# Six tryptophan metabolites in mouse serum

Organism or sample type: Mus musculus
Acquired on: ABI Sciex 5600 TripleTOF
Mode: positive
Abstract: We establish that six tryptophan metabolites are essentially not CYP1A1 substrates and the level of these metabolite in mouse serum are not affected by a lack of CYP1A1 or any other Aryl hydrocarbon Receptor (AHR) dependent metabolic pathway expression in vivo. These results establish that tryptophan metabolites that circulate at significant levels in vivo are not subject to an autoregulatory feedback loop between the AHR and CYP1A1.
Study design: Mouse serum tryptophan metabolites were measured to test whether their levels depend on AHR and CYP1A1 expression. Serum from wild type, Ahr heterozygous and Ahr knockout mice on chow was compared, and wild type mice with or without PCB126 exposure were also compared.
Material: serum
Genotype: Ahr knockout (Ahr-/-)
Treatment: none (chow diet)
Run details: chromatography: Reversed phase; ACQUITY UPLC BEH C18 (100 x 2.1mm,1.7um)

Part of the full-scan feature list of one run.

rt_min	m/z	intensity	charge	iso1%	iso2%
8.03	984.6034	2.4e2	-	-	-
8.03	920.5647	2.4e2	-	-	-
8.03	60.0441	2.3e2	-	-	-
8.03	951.5708	2.3e2	1	68	-
8.03	990.5818	2.0e2	-	-	-
8.03	917.5684	1.8e2	-	-	-
8.03	934.5685	1.7e2	-	-	-
8.03	208.9432	1.7e2	-	-	-
8.03	126.9615	1.5e2	-	-	-
8.03	985.1028	1.4e2	-	-	-
8.03	968.5711	1.3e2	-	-	-
8.03	98.9606	1.3e2	-	-	-
8.07	236.1676	2.6e2	-	-	-
8.07	902.5438	1.1e2	-	-	-
8.12	405.2461	7.4e2	-	-	-
8.12	130.9657	6.8e2	-	-	-
8.12	641.3701	5.7e2	1	57	-
8.12	332.1802	4.0e2	-	-	-
8.12	367.0222	3.4e2	-	-	-
8.12	227.1277	3.0e2	-	-	-
8.12	501.3254	2.8e2	-	-	-
8.12	351.0173	2.6e2	-	-	-
8.12	323.0580	2.4e2	-	-	-
8.12	532.2939	2.4e2	-	-	-
8.12	990.0115	2.2e2	-	-	-
8.12	546.3841	1.4e2	-	-	-
8.12	992.5957	1.3e2	-	-	-
8.12	943.3812	9.0e1	-	-	-
8.16	267.1201	9.1e2	-	-	-
8.16	109.1004	2.3e2	-	-	-
8.16	416.9951	2.3e2	-	-	-
8.20	313.1618	1.1e3	-	-	-
8.20	283.1517	3.8e2	-	-	-
8.20	151.1112	1.4e2	-	-	-
8.20	179.1055	8.4e1	-	-	-
8.20	194.1178	7.4e1	-	-	-
8.25	537.2862	2.5e2	-	-	-
8.25	943.7586	1.2e2	-	-	-
8.25	339.1715	8.6e1	-	-	-
8.25	69.9934	7.8e1	-	-	-
8.29	359.2052	1.3e2	-	-	-
8.29	255.1578	1.0e2	-	-	-
8.33	281.1355	1.4e3	-	-	-
8.33	567.3339	1.3e3	1	31	-
8.33	354.1936	3.7e2	-	-	-
8.33	259.1538	3.1e2	-	-	-
8.33	562.3782	2.4e2	-	-	-
8.38	449.2716	6.1e2	-	-	-
8.38	249.1087	5.6e2	-	-	-
8.38	545.3514	4.1e2	-	-	-
8.38	685.3960	2.9e2	1	54	-
8.38	427.2911	1.9e2	-	-	-
8.38	971.6094	1.8e2	-	-	-
8.38	209.1160	1.4e2	-	-	-
8.38	565.3162	1.3e2	-	-	-
8.38	590.4072	1.2e2	-	-	-
8.38	195.9120	1.0e2	-	-	-
8.38	309.2012	9.6e1	-	-	-
8.38	114.9707	5.7e1	-	-	-
8.42	139.1110	1.2e3	-	-	-
8.42	197.1145	5.5e2	-	-	-
8.42	157.1222	4.1e2	-	-	-
8.46	496.2731	5.7e2	1	37	-
8.46	514.2801	3.8e2	-	-	-
8.46	478.2602	2.0e2	-	-	-
8.51	581.3129	2.3e2	-	-	-
8.55	512.2667	3.7e2	-	-	-
8.55	264.1792	2.9e2	-	-	-
8.55	213.1083	1.8e2	-	-	-
8.59	331.2089	1.3e3	-	-	-
8.59	318.6535	1.1e3	-	-	-
8.59	153.0913	7.2e2	-	-	-
8.59	293.2163	5.7e2	-	-	-
8.59	135.0800	4.7e2	-	-	-
8.59	143.1060	4.3e2	-	-	-
8.59	173.0801	2.4e2	-	-	-
8.59	55.0120	2.3e2	-	-	-
8.59	108.0802	1.9e2	-	-	-
8.59	113.1067	9.6e1	-	-	-
8.63	233.5419	5.4e2	-	-	-
8.63	89.9395	4.0e2	-	-	-
8.63	149.0222	1.7e2	-	-	-
8.68	493.2983	1.4e3	1	38	-
8.68	295.1514	4.3e2	-	-	-
8.68	227.1282	2.5e2	-	-	-
8.68	56.0115	1.6e2	-	-	-
8.72	298.0708	6.1e2	-	-	-
8.72	237.1089	3.9e2	-	-	-
8.72	507.2777	2.3e2	-	-	-
8.72	193.1213	2.1e2	-	-	-
8.76	655.3835	9.6e2	1	54	-
8.76	273.1699	7.2e2	-	-	-
8.76	249.1097	4.0e2	-	-	-
8.76	650.4298	3.6e2	-	-	-
8.76	488.3439	2.7e2	-	-	-
8.76	625.3345	2.7e2	-	-	-
8.76	496.2680	2.6e2	-	-	-
8.76	239.0885	2.2e2	-	-	-
8.76	72.9368	1.3e2	-	-	-
8.76	445.2513	1.3e2	-	-	-
8.76	150.1273	8.6e1	-	-	-
8.81	537.3228	1.2e3	-	-	-
8.81	473.2163	4.9e2	-	-	-
8.81	339.1865	4.1e2	-	-	-
8.81	208.9433	3.4e2	-	-	-
8.81	217.1056	3.0e2	-	-	-
8.81	191.1049	2.7e2	-	-	-
8.81	190.9325	2.7e2	-	-	-
8.81	532.3718	2.4e2	-	-	-
8.81	155.1056	2.0e2	-	-	-
8.81	221.1528	1.6e2	-	-	-
8.81	241.1045	1.2e2	-	-	-
8.81	114.9710	1.1e2	-	-	-
8.81	249.1856	9.4e1	-	-	-
8.81	225.1112	6.9e1	-	-	-
8.85	303.1115	3.3e2	-	-	-
8.89	789.9262	1.1e3	-	-	-
8.89	417.1633	2.0e2	-	-	-
8.89	504.1755	1.3e2	-	-	-
8.89	169.1227	1.1e2	-	-	-
8.89	346.1786	8.8e1	-	-	-
8.94	355.1357	7.6e2	-	-	-
8.94	209.1160	5.6e2	-	-	-
8.94	868.4622	4.3e2	-	-	-
8.94	579.3132	4.0e2	-	-	-
8.94	255.1567	3.9e2	-	-	-
8.94	551.3029	2.7e2	-	-	-
8.94	355.1732	2.4e2	-	-	-
8.94	515.3428	2.2e2	-	-	-
8.94	98.9607	1.3e2	-	-	-
8.94	197.1156	1.1e2	-	-	-
8.94	261.1294	1.1e2	-	-	-
8.94	271.1518	9.7e1	-	-	-
8.94	267.1579	7.0e1	-	-	-
8.94	78.9985	4.9e1	-	-	-
8.98	699.4116	5.0e2	1	45	-
8.98	335.1252	4.1e2	-	-	-
8.98	361.2004	3.4e2	2	40	-
8.98	559.3693	2.8e2	-	-	-
8.98	350.2108	2.7e2	-	-	-
8.98	293.1369	2.6e2	-	-	-
8.98	419.2609	2.1e2	-	-	-
8.98	341.1569	1.9e2	-	-	-
8.98	195.9123	1.4e2	-	-	-
8.98	302.1687	1.2e2	-	-	-
8.98	53.8440	1.2e2	-	-	-
8.98	97.9668	7.6e1	-	-	-
8.98	100.9557	6.8e1	-	-	-
9.07	325.1618	2.6e2	-	-	-
9.07	349.1795	1.3e2	-	-	-
9.07	145.9295	8.2e1	-	-	-
9.11	158.9609	1.0e3	-	-	-
9.11	581.3502	8.8e2	1	31	-
9.11	383.2143	4.8e2	2	57	-
9.11	285.1705	1.9e2	-	-	-
9.11	309.2015	1.3e2	-	-	-
9.11	84.9588	1.0e2	-	-	-
9.11	380.7371	8.8e1	-	-	-
9.15	549.3044	7.7e2	-	-	-
9.15	518.3020	5.7e2	-	-	-
9.15	405.2634	3.4e2	-	-	-
9.15	313.1615	3.3e2	-	-	-
9.15	576.3938	2.8e2	-	-	-
9.15	211.0946	2.1e2	-	-	-
9.15	222.1470	2.1e2	-	-	-
9.15	515.2789	2.0e2	-	-	-
9.15	595.3296	1.8e2	-	-	-
9.15	423.2722	1.6e2	-	-	-
9.15	275.1646	1.5e2	-	-	-
9.15	138.9785	1.4e2	-	-	-
9.15	437.2348	1.2e2	-	-	-
9.15	309.1662	1.2e2	-	-	-
9.15	361.2326	1.1e2	-	-	-
9.15	267.1209	1.1e2	-	-	-
9.15	184.0571	1.0e2	-	-	-
9.20	371.2577	1.3e3	1	25	-
9.20	281.1355	7.1e2	-	-	-
9.20	387.2521	2.4e2	-	-	-
9.20	241.1444	1.5e2	-	-	-
9.20	519.2269	1.3e2	-	-	-
9.20	151.1117	7.2e1	-	-	-
9.24	625.3761	5.8e2	1	34	-
9.24	324.1826	2.0e2	-	-	-
9.24	277.1421	1.9e2	-	-	-
9.24	369.2418	1.7e2	-	-	-
9.24	445.2548	1.6e2	-	-	-
9.28	349.2382	7.6e2	-	-	-
9.28	405.2270	2.9e2	-	-	-
9.28	327.1408	2.0e2	-	-	-
9.33	874.9777	3.5e2	-	-	-
9.33	119.0850	2.9e2	-	-	-
9.33	777.8694	2.7e2	-	-	-
9.33	285.6110	1.1e2	-	-	-
9.37	273.1692	6.4e2	-	-	-
9.37	853.8447	5.9e2	2	93	-
9.37	975.8189	5.6e2	-	-	-
9.37	975.6768	4.5e2	-	-	-
9.37	976.3964	4.2e2	-	-	-
9.37	276.1040	4.1e2	2	47	-
9.37	976.1068	3.9e2	-	-	-
9.37	918.3787	3.6e2	-	-	-
9.37	918.5051	2.7e2	-	-	-
9.37	875.2285	2.5e2	-	-	-
9.37	287.6110	2.3e2	2	36	-
9.37	628.2444	2.3e2	-	-	-
9.37	874.8511	2.2e2	-	-	-
9.37	286.6127	2.2e2	-	-	-
9.37	777.9807	2.2e2	-	-	-
9.37	918.2472	2.0e2	-	-	-
9.37	629.2495	1.6e2	-	-	-
9.37	700.2836	1.5e2	-	-	-
9.37	285.1100	1.5e2	-	-	-
9.37	545.7245	1.4e2	-	-	-
9.41	569.2098	1.3e3	-	-	-
9.41	447.2705	1.2e3	-	-	-
9.41	353.2470	1.1e3	1	33	-
9.41	554.2454	1.0e3	1	38	-
9.41	533.3238	9.3e2	1	38	-
9.41	570.2136	7.9e2	1	28	53
9.41	307.1265	7.0e2	2	29	-
9.41	854.0917	6.6e2	-	-	-
9.41	853.9682	6.6e2	2	54	-
9.41	759.1936	6.5e2	-	-	-
9.41	297.1287	6.2e2	-	-	-
9.41	296.6166	5.7e2	-	-	-
9.41	854.2190	5.1e2	-	-	-
9.41	298.1403	4.6e2	2	29	-
9.41	369.1897	4.5e2	-	-	-
9.41	542.7525	4.4e2	2	93	-
9.41	390.2708	4.1e2	-	-	-
9.41	267.0974	3.7e2	2	38	-
9.41	759.0814	3.6e2	3	125	-
9.41	277.6262	3.2e2	-	-	-
9.41	975.5300	2.8e2	-	-	-
9.41	758.9688	2.8e2	3	198	-
9.41	574.2140	2.7e2	-	-	-
9.41	427.2403	2.7e2	-	-	-
9.41	853.7143	2.5e2	-	-	-
9.41	551.1998	2.4e2	-	-	-
9.41	875.0990	2.4e2	-	-	-
9.41	999.8305	2.1e2	-	-	-
9.41	683.2752	1.8e2	-	-	-
9.41	585.3277	1.7e2	-	-	-
9.41	520.2661	1.4e2	-	-	-
9.41	290.1520	1.2e2	-	-	-
9.41	321.1328	1.1e2	-	-	-
9.41	544.2550	1.1e2	-	-	-
9.41	806.5633	1.1e2	-	-	-
9.41	82.9964	9.3e1	-	-	-
9.46	669.4012	6.0e2	1	32	-
9.46	237.1488	4.4e2	-	-	-
9.46	507.3134	4.3e2	-	-	-
9.46	346.1948	3.9e2	-	-	-
9.46	427.1929	3.8e2	-	-	-
9.46	308.1233	3.7e2	-	-	-
9.46	306.1247	3.3e2	-	-	-
9.46	816.5615	3.1e2	-	-	-
9.46	610.2343	3.0e2	-	-	-
9.46	279.1570	2.7e2	-	-	-
9.46	683.3757	2.3e2	-	-	-
9.46	535.2698	2.2e2	-	-	-
9.46	637.1939	1.9e2	-	-	-
9.46	387.1995	1.8e2	-	-	-
9.46	486.6375	1.7e2	-	-	-
9.46	639.3540	1.6e2	-	-	-
9.46	525.2467	1.3e2	-	-	-
9.46	161.0962	1.2e2	-	-	-
9.46	177.0902	7.3e1	-	-	-
9.50	478.2623	7.0e2	-	-	-
9.50	251.1253	6.1e2	-	-	-
9.50	592.2248	9.7e1	-	-	-
9.54	497.2758	8.7e2	-	-	-
9.54	341.1936	6.7e2	-	-	-
9.54	713.4304	3.7e2	1	67	-
9.54	315.1783	2.3e2	-	-	-
9.54	55.0082	2.1e2	-	-	-
9.58	405.2607	3.9e2	-	-	-
9.58	215.1274	3.0e2	-	-	-
9.58	353.1893	1.2e2	-	-	-
9.63	355.1078	1.1e3	-	-	-
9.63	315.0867	7.2e2	-	-	-
9.63	225.1479	6.4e2	-	-	-
9.63	333.8864	3.0e2	-	-	-
9.63	368.2082	2.9e2	-	-	-
9.63	315.1368	2.2e2	-	-	-
9.63	156.9654	1.0e2	-	-	-
9.63	97.9675	8.1e1	-	-	-
9.67	607.3075	6.7e2	1	51	-
9.67	551.3398	6.5e2	-	-	-
9.67	364.2207	6.1e2	-	-	-
9.67	567.3163	5.3e2	1	35	-
9.67	124.9643	2.9e2	-	-	-
9.67	449.2513	2.7e2	-	-	-
9.67	479.2622	2.5e2	-	-	-
9.67	297.1665	2.4e2	-	-	-
9.67	245.0781	1.1e2	-	-	-
9.67	55.9339	1.1e2	-	-	-
9.71	355.2626	8.8e2	-	-	-
9.71	531.3013	7.9e2	1	41	-
9.71	229.1434	5.2e2	-	-	-
9.71	558.2485	4.9e2	-	-	-
9.71	390.2247	4.1e2	-	-	-
9.71	356.2687	3.9e2	-	-	-
9.71	552.2329	3.3e2	-	-	-
9.71	608.2190	2.7e2	-	-	-
9.71	567.1939	2.4e2	-	-	-
9.71	583.2556	2.3e2	-	-	-
9.71	460.2506	1.9e2	-	-	-
9.76	288.1885	1.0e3	-	-	-
9.76	393.2995	1.4e2	-	-	-
9.80	223.1331	5.0e2	-	-	-
9.80	595.3628	4.8e2	-	-	-
9.80	559.2533	4.0e2	-	-	-
9.80	518.2902	3.5e2	-	-	-
9.80	345.2423	3.4e2	-	-	-
9.80	573.3823	2.3e2	-	-	-
9.80	193.1228	1.6e2	-	-	-
9.80	191.1046	1.1e2	-	-	-
9.84	299.1362	3.3e2	-	-	-
9.84	163.0751	3.3e2	-	-	-
9.84	441.2106	2.8e2	-	-	-
9.84	413.1762	2.6e2	-	-	-
9.84	462.2708	2.5e2	-	-	-
9.84	801.4764	2.3e2	-	-	-
9.84	373.1849	2.1e2	-	-	-
9.84	307.1514	1.9e2	-	-	-
9.84	149.0228	1.6e2	-	-	-
9.89	412.2363	4.1e2	-	-	-
9.89	122.0958	3.1e2	-	-	-
9.89	522.2824	2.5e2	-	-	-
9.89	249.1866	1.6e2	-	-	-
9.89	124.0863	1.4e2	-	-	-
9.93	389.2619	1.1e3	-	-	-
9.93	430.2950	9.6e2	-	-	-
9.93	464.2820	7.9e2	-	-	-
9.93	466.3153	7.5e2	1	34	-
9.93	482.2958	3.2e2	-	-	-
9.93	309.1701	3.1e2	-	-	-
9.93	500.2995	3.0e2	-	-	-
9.93	405.2647	2.9e2	-	-	-
9.93	605.2945	2.8e2	-	-	-
9.93	413.2660	2.8e2	-	-	-
9.93	96.9603	2.5e2	-	-	-
9.93	117.9341	2.3e2	-	-	-
9.93	313.1426	2.3e2	-	-	-
9.93	235.1303	1.4e2	-	-	-
9.93	354.2481	1.4e2	-	-	-
9.93	227.1260	1.1e2	-	-	-
10.02	355.2629	1.1e3	-	-	-
10.02	639.3922	5.9e2	-	-	-
10.02	191.1271	3.7e2	-	-	-
10.02	683.2491	2.1e2	-	-	-
10.02	505.3019	1.7e2	-	-	-
10.06	683.4157	4.5e2	-	-	-
10.06	434.2483	2.7e2	-	-	-
10.06	293.1369	2.3e2	-	-	-
10.06	267.1566	1.7e2	-	-	-
10.06	329.1530	1.2e2	-	-	-
10.10	339.1741	3.4e2	-	-	-
10.10	251.1263	2.4e2	-	-	-
10.10	807.5773	2.3e2	-	-	-
10.10	355.2093	1.8e2	-	-	-
10.10	68.9929	1.2e2	-	-	-
10.15	972.4745	1.2e3	-	-	-
10.15	971.9191	7.2e2	3	208	-
10.15	425.1676	3.7e2	-	-	-
10.15	151.0756	2.5e2	-	-	-
10.19	846.1527	1.3e3	-	-	-
10.19	845.5166	1.3e3	-	-	-
10.19	929.8691	1.0e3	-	-	-
10.19	932.6686	7.8e2	-	-	-
10.19	946.6751	7.0e2	-	-	-
10.19	315.1334	4.4e2	-	-	-
10.19	383.2041	4.3e2	-	-	-
10.19	456.2632	1.8e2	-	-	-
10.23	255.1592	3.5e2	-	-	-
10.23	341.1567	3.4e2	-	-	-
10.23	549.3282	1.8e2	-	-	-
10.23	309.1660	1.4e2	-	-	-
10.28	295.1513	1.3e3	1	13	-
10.32	244.1909	1.3e3	-	-	-
10.36	331.2237	3.5e2	-	-	-
10.36	397.2302	2.7e2	-	-	-
10.36	128.9508	2.2e2	-	-	-
10.40	236.1619	1.0e3	-	-	-
10.40	237.1487	3.2e2	-	-	-
10.40	84.9944	1.0e2	-	-	-
10.45	875.7298	1.3e3	-	-	-
10.45	975.2458	1.2e3	-	-	-
10.45	975.4738	9.1e2	-	-	-
10.45	972.4737	8.5e2	-	-	-
10.45	988.0403	8.4e2	-	-	-
10.45	976.9132	8.0e2	-	-	-
10.45	976.0158	7.5e2	3	221	-
10.45	978.7937	7.2e2	-	-	-
10.45	978.1360	7.2e2	-	-	-
10.45	975.0352	6.9e2	-	-	-
10.45	974.8057	6.9e2	-	-	-
10.45	977.2320	6.5e2	-	-	-
10.45	967.4856	6.3e2	-	-	-
